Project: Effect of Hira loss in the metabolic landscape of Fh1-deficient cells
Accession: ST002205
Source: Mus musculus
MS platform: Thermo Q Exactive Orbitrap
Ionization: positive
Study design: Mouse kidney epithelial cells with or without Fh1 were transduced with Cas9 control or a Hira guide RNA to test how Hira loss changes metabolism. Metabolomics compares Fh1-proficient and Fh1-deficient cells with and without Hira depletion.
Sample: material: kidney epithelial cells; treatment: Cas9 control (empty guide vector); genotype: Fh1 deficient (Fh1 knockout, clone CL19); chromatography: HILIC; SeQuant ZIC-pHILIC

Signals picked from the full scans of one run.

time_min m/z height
1.59 410.184 8.2e5
1.59 189.123 7.6e5
1.59 385.196 7.2e5
1.59 215.139 7.0e5
1.59 142.086 5.5e5
1.59 246.133 5.5e5
1.59 615.261 5.4e5
1.59 280.121 5.1e5
1.59 218.102 5.0e5
1.59 217.107 5.0e5
1.59 170.081 5.0e5
1.59 421.199 4.8e5
1.59 523.232 4.8e5
1.59 281.149 4.5e5
1.59 144.065 4.3e5
1.59 213.112 3.9e5
1.59 579.276 3.7e5
1.59 299.160 2.8e5
1.61 194.117 1.9e6
1.61 290.268 1.3e6
1.61 158.081 6.6e5
1.61 198.124 6.2e5
1.61 330.155 5.0e5
1.61 219.133 4.4e5
1.61 326.159 3.9e5
1.61 245.149 2.7e5
1.63 190.107 2.2e6
1.63 315.173 1.8e6
1.63 114.091 1.6e6
1.63 246.170 7.7e5
1.63 213.123 7.2e5
1.63 196.080 6.4e5
1.63 554.732 5.2e5
1.63 312.144 5.0e5
1.63 205.037 4.0e5
1.63 758.599 3.6e5
1.63 317.170 3.4e5
1.63 229.118 3.2e5
1.63 96.064 3.0e5
1.63 539.226 2.8e5
1.65 311.179 7.2e5
1.65 157.097 7.1e5
1.65 532.720 5.2e5
1.65 196.097 4.2e5
1.65 524.215 3.9e5
1.65 439.210 3.7e5
1.65 249.123 3.1e5
1.65 391.189 2.8e5
1.67 90.091 1.9e6
1.67 242.099 1.8e6
1.67 148.042 1.3e6
1.67 86.060 1.0e6
1.67 195.088 9.2e5
1.67 271.074 8.0e5
1.67 120.065 7.3e5
1.67 113.071 6.4e5
1.67 453.187 5.8e5
1.67 282.278 4.9e5
1.67 184.097 4.2e5
1.67 210.079 4.2e5
1.67 291.101 4.0e5
1.67 212.128 3.5e5
1.67 125.090 3.5e5
1.67 219.112 3.2e5
1.67 168.123 3.1e5
1.67 261.159 2.8e5
1.67 703.543 2.0e5
1.69 215.094 1.7e6
1.69 114.066 5.0e5
1.69 130.123 5.0e5
1.69 212.059 4.6e5
1.69 791.623 3.3e5
1.69 490.709 2.4e5
1.71 300.289 2.2e6
1.71 382.200 1.6e6
1.71 88.076 1.6e6
1.71 187.107 1.1e6
1.71 202.107 9.5e5
1.71 231.133 8.7e5
1.71 151.096 7.1e5
1.71 141.113 6.5e5
1.71 128.070 4.3e5
1.71 172.097 3.9e5
1.71 252.126 3.1e5
1.72 198.087 2.2e6
1.72 188.175 1.2e6
1.72 168.069 4.7e5
1.72 161.092 3.5e5
1.72 126.102 2.9e5
1.72 638.571 2.7e5
1.74 160.097 9.3e5
1.74 298.096 8.5e5
1.74 355.063 6.5e5
1.74 346.031 5.1e5
1.74 81.505 3.0e5
1.74 802.629 2.9e5
1.74 248.113 2.3e5
1.74 175.108 2.2e5
1.76 257.153 1.7e6
1.76 146.081 5.8e5
